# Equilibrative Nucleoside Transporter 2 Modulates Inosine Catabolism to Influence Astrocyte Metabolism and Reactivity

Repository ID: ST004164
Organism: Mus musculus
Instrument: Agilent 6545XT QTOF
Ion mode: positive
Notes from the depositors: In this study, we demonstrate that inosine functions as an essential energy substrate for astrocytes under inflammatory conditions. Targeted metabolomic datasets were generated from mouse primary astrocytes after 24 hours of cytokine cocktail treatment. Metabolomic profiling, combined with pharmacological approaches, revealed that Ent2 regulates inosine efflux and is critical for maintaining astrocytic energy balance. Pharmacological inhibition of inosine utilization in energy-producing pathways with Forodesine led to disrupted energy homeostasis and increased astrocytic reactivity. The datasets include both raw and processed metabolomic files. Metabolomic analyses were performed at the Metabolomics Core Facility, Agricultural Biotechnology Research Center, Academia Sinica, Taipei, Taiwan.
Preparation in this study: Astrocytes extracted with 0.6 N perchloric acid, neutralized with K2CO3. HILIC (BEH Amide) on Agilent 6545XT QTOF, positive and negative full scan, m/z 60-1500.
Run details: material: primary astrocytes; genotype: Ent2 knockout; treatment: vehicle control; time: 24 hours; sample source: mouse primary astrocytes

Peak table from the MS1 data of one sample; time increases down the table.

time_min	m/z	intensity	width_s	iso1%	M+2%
3.16	79.054	3.6e2	9	-	-
3.17	124.025	1.2e3	10	-	-
3.17	110.071	1.0e3	10	-	-
3.17	172.145	8.1e2	6	-	-
3.17	158.996	4.5e2	7	-	-
3.17	101.070	4.1e2	4	-	-
3.17	156.149	3.4e2	10	-	-
3.18	110.096	1.5e3	13	-	-
3.18	90.111	6.4e2	10	-	-
3.18	108.080	4.9e2	13	-	-
3.18	149.024	4.9e2	10	-	-
3.18	177.094	4.7e2	4	-	-
3.18	169.086	3.7e2	3	-	-
3.18	101.060	3.4e2	5	-	-
3.18	140.126	3.3e2	10	-	-
3.18	199.196	3.1e2	8	-	-
3.18	307.249	3.0e2	5	-	-
3.19	155.117	9.2e2	6	-	-
3.19	157.169	7.5e2	11	-	-
3.19	204.132	7.2e2	4	-	-
3.19	99.099	6.4e2	19	-	-
3.19	103.086	5.5e2	8	-	-
3.19	217.118	5.1e2	3	-	-
3.19	167.107	5.0e2	10	-	-
3.19	201.101	4.9e2	9	-	-
3.19	152.071	4.4e2	10	-	-
3.19	126.103	4.0e2	5	-	-
3.19	121.102	4.0e2	7	-	-
3.19	122.097	4.0e2	18	-	-
3.19	158.092	3.4e2	6	-	-
3.19	112.090	3.2e2	4	-	-
3.19	256.248	3.1e2	8	-	-
3.19	223.977	6.0e2	9	-	-
3.19	189.086	5.4e2	5	-	-
3.19	105.954	5.0e2	9	-	-
3.19	95.086	4.8e2	10	-	-
3.19	174.088	4.4e2	7	-	-
3.19	195.120	3.2e2	4	-	-
3.20	103.955	1.0e3	9	-	-
3.20	142.142	7.9e2	20	-	-
3.20	147.077	7.4e2	5	-	-
3.20	97.065	7.3e2	9	-	-
3.20	123.081	6.7e2	9	-	-
3.20	222.113	6.0e2	19	-	-
3.20	100.040	4.7e2	6	-	-
3.20	136.062	3.7e2	5	-	-
3.20	139.094	3.6e2	9	-	-
3.20	246.138	3.5e2	6	-	-
3.20	85.065	3.1e2	3	-	-
3.20	107.086	3.0e2	6	-	-
3.21	335.105	1.4e3	4	-	-
3.21	81.070	6.6e2	10	-	-
3.21	225.132	6.3e2	11	-	-
3.21	202.180	5.5e2	19	-	-
3.21	236.149	5.5e2	5	-	-
3.21	262.981	4.1e2	5	-	-
3.21	399.346	4.0e2	9	-	-
3.21	121.040	3.4e2	5	-	-
3.21	109.101	3.2e2	6	-	-
3.21	184.180	3.1e2	4	-	-
3.21	237.196	2.6e2	3	-	-
3.22	125.107	1.5e3	20	-	-
3.22	86.060	1.4e3	10	-	-
3.22	187.108	1.1e3	3	-	-
3.22	82.065	1.1e3	12	-	-
3.22	122.081	8.1e2	7	-	-
3.22	96.080	8.1e2	20	-	-
3.22	246.108	7.3e2	7	-	-
3.22	268.090	5.6e2	5	-	-
3.22	113.060	3.4e2	8	-	-
3.23	194.117	1.0e3	11	-	-
3.24	143.154	6.0e2	13	-	-
3.24	169.097	5.6e2	2	-	-
3.24	124.086	4.6e2	2	-	-
3.24	296.243	3.1e2	9	-	-
3.24	214.154	9.4e2	3	-	-
3.24	172.181	7.3e2	12	-	-
3.25	298.813	1.2e3	2	-	-
3.25	354.779	8.1e2	2	-	-
3.26	454.697	9.9e2	2	-	-
3.28	428.794	1.3e3	2	-	-
3.28	180.872	9.4e2	3	-	-
3.28	191.982	8.9e2	2	-	-
3.28	528.769	8.8e2	2	-	-
3.28	512.737	7.9e2	2	-	-
3.29	806.665	1.5e3	3	35	-
3.29	706.693	1.3e3	3	-	-
3.29	624.748	1.2e3	2	-	-
3.29	708.690	1.0e3	2	-	-
3.29	610.714	9.4e2	2	-	-
3.29	316.919	7.7e2	3	-	-
3.29	757.677	6.6e2	2	-	-
3.29	626.746	6.3e2	3	-	-
3.29	218.943	4.5e2	2	-	-
3.29	388.860	3.8e2	6	-	-
3.29	472.803	1.5e3	5	-	-
3.29	804.670	1.3e3	3	48	-
3.29	584.813	1.2e3	5	-	-
3.29	904.642	1.2e3	2	-	-
3.29	1002.620	8.3e2	3	-	-
3.29	902.646	7.3e2	3	85	-
3.29	292.881	7.2e2	5	-	-
3.29	586.811	6.9e2	4	-	-
3.29	722.724	6.3e2	3	-	-
3.29	953.630	5.5e2	3	-	-
3.29	854.656	5.4e2	2	83	-
3.29	572.778	5.4e2	3	-	-
3.29	194.905	4.6e2	2	-	-
3.29	918.677	3.7e2	2	-	-
3.29	933.165	3.5e2	3	143	-
3.29	737.710	3.3e2	2	-	-
3.29	512.873	3.2e2	3	-	-
3.29	610.848	2.9e2	2	-	-
3.30	1100.595	1.3e3	3	36	47
3.30	1098.599	9.6e2	3	40	-
3.30	768.729	9.5e2	4	-	-
3.30	670.753	8.1e2	5	-	-
3.30	785.701	7.1e2	3	64	-
3.30	488.834	6.5e2	5	-	-
3.30	883.677	6.0e2	3	-	-
3.30	1000.623	5.7e2	3	74	-
3.30	784.702	4.9e2	2	-	-
3.30	1148.588	2.7e2	2	-	-
3.31	932.667	7.1e2	3	70	-
3.31	912.699	6.1e2	6	78	44
3.31	834.690	5.2e2	3	59	-
3.31	237.918	4.6e2	18	-	-
3.31	931.669	3.7e2	2	-	-
3.31	982.653	3.5e2	3	-	-
3.31	882.680	3.4e2	2	-	-
3.32	964.681	9.8e2	6	-	-
3.32	866.706	6.8e2	6	-	-
3.32	1079.632	3.1e2	2	103	-
3.33	825.777	5.4e2	21	-	-
3.33	1254.618	4.3e2	9	-	-
3.33	1178.605	3.7e2	3	-	-
3.33	434.867	3.5e2	11	-	-
3.33	632.818	3.3e2	12	-	-
3.33	1129.619	3.1e2	2	-	-
3.33	962.187	3.0e2	4	-	-
3.34	1156.642	1.6e3	8	39	110
3.34	336.890	1.5e3	23	-	-
3.34	1256.615	5.6e2	12	-	-
3.34	911.702	4.2e2	6	-	-
3.34	1010.676	4.2e2	7	81	-
3.34	140.937	4.1e2	17	-	-
3.34	1109.649	3.5e2	6	-	-
3.34	1258.610	3.3e2	3	-	-
3.34	1354.590	3.4e2	4	-	-
3.35	826.773	8.8e2	21	-	-
3.35	728.797	8.5e2	22	-	-
3.35	1108.652	3.1e2	4	-	-
3.35	1452.569	2.9e2	6	-	-
3.37	1022.726	6.6e2	21	-	-
3.38	924.750	1.0e3	21	-	-
3.38	727.801	6.4e2	11	-	-
3.38	1138.671	2.9e2	6	-	-
3.40	1120.703	4.6e2	20	-	-
3.40	1215.682	3.5e2	17	-	-
3.41	1118.705	1.2e3	20	-	-
3.41	238.913	7.4e2	23	-	-
3.44	1119.705	4.5e2	20	-	-
3.44	923.754	5.7e2	22	-	-
3.45	1116.706	1.3e3	21	42	-
3.46	921.755	7.1e2	22	-	-
3.48	1216.680	6.4e2	20	-	-
3.48	1167.692	3.1e2	14	-	-
3.50	1214.682	5.6e2	20	-	-
3.51	1021.729	4.6e2	20	-	-
3.54	1166.693	3.3e2	14	-	-
3.54	1217.681	2.9e2	9	-	-
3.59	1218.678	2.6e2	6	-	-
3.61	1412.633	3.3e2	16	-	-
3.65	140.937	2.8e2	3	-	-
3.69	906.777	8.2e2	5	-	-
3.70	1004.754	6.2e2	5	-	-
3.70	1100.731	5.3e2	4	-	-
3.71	1002.755	7.7e2	5	-	-
3.71	1102.730	4.2e2	4	-	-
3.72	904.779	1.1e3	5	-	-
3.73	614.847	4.7e2	2	-	-
3.73	790.829	1.5e3	3	-	-
3.73	986.781	7.8e2	3	-	-
3.73	888.805	7.2e2	3	-	-
3.73	792.827	6.9e2	3	-	-
3.73	890.803	5.6e2	3	-	-
3.73	988.780	3.8e2	3	-	-
3.74	498.898	1.3e3	1	-	-
3.74	596.875	1.2e3	2	-	-
3.74	220.941	1.2e3	3	-	-
3.75	302.944	1.5e3	2	-	-
3.75	160.901	1.2e3	2	-	-
3.76	808.936	1.4e3	2	-	-
3.76	972.942	1.3e3	2	-	-
3.79	1089.025	1.3e3	3	30	-
3.79	1171.027	9.2e2	3	-	-
3.79	933.006	3.6e2	2	-	-
3.80	1187.001	7.0e2	3	-	-
3.80	981.994	3.4e2	2	-	-
3.81	866.978	1.2e3	3	-	-
3.81	948.981	1.1e3	3	-	-
3.81	1022.996	1.1e3	4	36	-
3.81	1104.999	9.3e2	4	-	-
3.81	1112.984	4.1e2	3	-	-
3.82	718.946	1.4e3	2	-	-
3.82	882.953	1.4e3	2	-	-
3.82	964.954	1.2e3	2	-	-
3.82	898.925	9.8e2	2	-	-
3.82	374.962	8.1e2	3	-	-
3.83	726.934	1.3e3	2	-	-
3.83	808.936	1.2e3	3	-	-
3.83	734.920	1.2e3	2	-	-
3.83	644.930	1.2e3	2	-	-
3.83	890.939	1.0e3	2	-	-
3.83	816.923	9.5e2	2	-	-
3.83	390.936	8.8e2	3	-	-
3.83	906.913	5.3e2	2	-	-
3.83	204.967	4.2e2	3	-	-
3.83	480.925	1.4e3	3	-	-
3.83	562.928	1.4e3	3	-	-
3.83	652.917	1.2e3	3	-	-
3.83	398.923	1.1e3	3	-	-
3.83	742.907	1.0e3	2	-	-
3.83	578.902	1.0e3	3	-	-
3.83	660.905	8.7e2	3	-	-
3.83	676.879	8.5e2	2	-	-
3.83	668.890	8.3e2	3	-	-
3.83	750.894	8.1e2	2	-	-
3.83	220.941	7.2e2	3	-	-
3.83	774.855	7.0e2	2	-	-
3.83	758.881	6.4e2	3	-	-
3.83	840.884	6.3e2	2	-	-
3.83	430.928	6.2e2	2	-	-
3.83	766.868	5.5e2	2	-	-
3.83	684.864	5.4e2	2	-	-
3.83	310.932	4.4e2	2	-	-
3.84	488.913	1.5e3	3	-	-
3.84	586.889	1.1e3	3	-	-
3.84	496.899	1.1e3	3	-	-
3.84	594.876	7.3e2	2	-	-
3.84	610.850	6.9e2	3	-	-
3.84	84.964	6.2e2	5	-	-
3.84	602.863	5.8e2	3	-	-
3.84	528.904	5.7e2	2	-	-
3.84	318.917	5.7e2	2	-	-
3.84	692.853	5.3e2	2	-	-
3.84	708.826	5.0e2	2	-	-
3.84	790.827	4.4e2	2	-	-
3.84	422.883	3.7e2	2	-	-
3.84	348.925	3.5e2	2	-	-
3.85	234.917	1.2e3	4	-	-
3.85	340.881	1.1e3	4	-	-
3.85	512.873	1.0e3	3	-	-
3.85	326.905	8.1e2	4	-	-
3.85	504.886	7.7e2	3	-	-
3.85	414.897	7.5e2	3	-	-
3.85	430.871	7.4e2	4	-	-
3.85	266.922	7.1e2	4	-	-
3.85	528.847	7.0e2	3	-	-
3.85	406.910	5.1e2	3	-	-
3.85	242.961	4.5e2	2	-	-
3.85	520.860	4.4e2	2	-	-
3.85	544.878	4.1e2	2	-	-
3.85	724.801	3.2e2	2	-	-
3.85	618.836	2.9e2	2	-	-
3.85	250.949	2.8e2	2	-	-
3.86	146.926	1.2e3	5	-	-
3.86	348.868	1.2e3	5	-	-
3.86	332.894	1.2e3	4	-	-
3.86	282.896	7.2e2	3	-	-
3.86	446.902	6.0e2	3	-	-
3.86	462.876	5.7e2	3	-	-
3.86	626.823	5.0e2	2	-	-
3.86	486.837	4.4e2	2	-	-
3.87	250.891	7.9e2	6	-	-
3.87	446.845	6.7e2	4	-	-
3.87	96.928	6.0e2	7	-	-
3.87	544.820	5.7e2	3	-	-
3.87	375.098	4.5e2	2	-	-
3.87	298.871	3.8e2	3	-	-
3.87	356.855	3.6e2	3	-	-
3.87	642.797	3.6e2	2	-	-
3.87	274.910	3.2e2	3	-	-
3.87	650.784	2.4e2	2	-	-
3.88	364.842	1.2e3	5	-	-
3.88	296.065	7.0e2	2	-	-
3.88	388.860	4.8e2	4	-	-
3.88	462.818	4.5e2	3	-	-
3.88	502.811	3.5e2	3	-	-
3.88	470.806	3.3e2	3	-	-
3.88	404.834	5.1e2	3	-	-
3.88	364.898	3.0e2	3	-	-
3.88	478.793	2.7e2	4	-	-
3.88	437.302	2.7e2	2	-	-
3.89	266.865	1.2e3	8	-	-
3.89	290.883	6.0e2	4	-	-
3.89	380.816	6.0e2	5	-	-
3.89	229.154	3.9e2	2	-	-
3.90	510.740	4.5e2	5	-	-
3.90	428.794	4.3e2	5	-	-
3.90	486.780	2.9e2	3	-	-
3.90	502.752	2.7e2	3	-	-
3.91	322.831	1.2e3	9	-	-
3.91	306.857	9.9e2	7	-	-
3.91	412.821	3.4e2	3	-	-
3.91	420.808	3.4e2	5	-	-
3.92	444.769	4.5e2	7	-	-
3.93	404.777	1.1e3	9	-	-
3.93	388.803	8.7e2	7	-	-
3.93	372.829	6.8e2	6	-	-
3.93	338.805	1.2e3	11	-	-
3.93	406.775	3.9e2	4	-	-
3.93	284.837	2.9e2	3	-	-
3.94	282.839	1.3e3	10	-	-
3.94	420.750	7.7e2	18	-	-
3.94	460.743	5.3e2	10	-	-
3.94	542.688	3.4e2	7	-	-
3.95	526.715	4.6e2	6	-	-
3.95	476.716	3.1e2	9	-	-
3.96	186.197	2.8e2	12	-	-
3.97	241.154	5.9e2	7	-	-
3.97	96.069	5.9e2	6	-	-
3.98	88.047	4.2e2	6	-	-
3.98	422.749	3.5e2	8	-	-
3.99	244.969	6.4e2	7	-	-
3.99	228.995	4.5e2	4	-	-
4.00	170.092	5.4e2	7	-	-
4.00	191.040	4.5e2	6	-	-
4.01	222.988	5.4e2	5	-	-
4.01	207.015	4.9e2	5	-	-
4.01	366.907	3.7e2	5	-	-
4.02	56.050	1.2e3	5	-	-
4.02	156.102	8.5e2	4	-	-
4.02	162.113	6.5e2	9	-	-
4.02	101.071	5.4e2	3	-	-
4.02	147.077	5.2e2	4	-	-
4.02	260.944	3.7e2	6	-	-
4.03	134.027	7.1e2	6	-	-
4.03	85.028	5.7e2	5	-	-
4.03	128.126	5.0e2	12	-	-
4.03	95.060	3.7e2	6	-	-
4.03	70.066	3.0e2	5	-	-
4.03	88.022	5.0e2	4	-	-
4.03	300.811	2.8e2	4	-	-
4.04	136.062	1.4e3	5	-	-
4.04	69.034	6.8e2	4	-	-
4.04	104.071	5.6e2	4	-	-
4.04	153.138	4.3e2	10	-	-
4.04	159.168	3.5e2	5	-	-
4.04	165.054	3.0e2	6	-	-
4.05	204.226	3.2e2	7	-	-
4.08	101.060	1.2e3	8	-	-
4.08	286.212	4.3e2	9	-	-
4.09	106.112	4.9e2	6	-	-
4.10	161.137	1.4e3	7	-	-
4.10	237.996	1.1e3	8	-	-
4.10	71.073	7.9e2	6	-	-
4.10	352.859	3.1e2	3	-	-
4.11	399.043	1.3e3	7	-	-
4.11	441.089	7.4e2	8	-	-
4.12	80.974	8.3e2	6	-	-
4.12	207.206	6.5e2	3	-	-
4.12	340.966	4.3e2	5	-	-
4.13	240.100	1.1e3	7	-	-
4.13	561.153	8.2e2	4	-	-
4.13	268.878	5.1e2	5	-	-
4.13	657.141	4.5e2	4	-	-
4.13	266.096	2.8e2	3	-	-
4.13	181.026	2.8e2	4	-	-
4.13	238.991	1.4e3	6	-	-
4.13	214.948	1.1e3	6	-	-
4.13	403.134	8.8e2	7	-	-
4.13	252.904	7.9e2	6	-	-
4.13	522.201	6.7e2	5	-	-
4.13	545.179	5.1e2	4	-	-
4.13	383.068	4.6e2	6	-	-
4.13	321.066	4.3e2	5	-	-
4.13	62.964	3.6e2	4	-	-
4.13	198.974	2.8e2	4	-	-
4.14	426.112	1.2e3	7	-	-
4.14	262.103	6.6e2	4	-	-
4.14	306.088	5.9e2	6	-	-
4.14	627.171	3.1e2	5	-	-
4.15	344.072	3.7e2	4	-	-
4.16	336.087	1.1e3	6	-	-
4.19	269.233	8.6e2	16	-	-
4.20	276.191	1.4e3	4	-	-
4.20	448.075	4.5e2	3	-	-
4.21	100.076	7.2e2	4	-	-
4.21	56.049	5.3e2	7	-	-
4.21	375.098	5.1e2	6	-	-
4.21	429.239	5.0e2	6	-	-
4.21	184.938	3.2e2	2	-	-
4.21	136.062	3.1e2	4	-	-
4.22	228.927	9.2e2	4	-	-
4.22	244.901	7.4e2	4	-	-
4.22	102.091	6.7e2	5	-	-
4.22	55.054	6.6e2	68	-	-
4.22	463.317	4.2e2	7	-	-
4.23	156.077	7.9e2	16	-	-
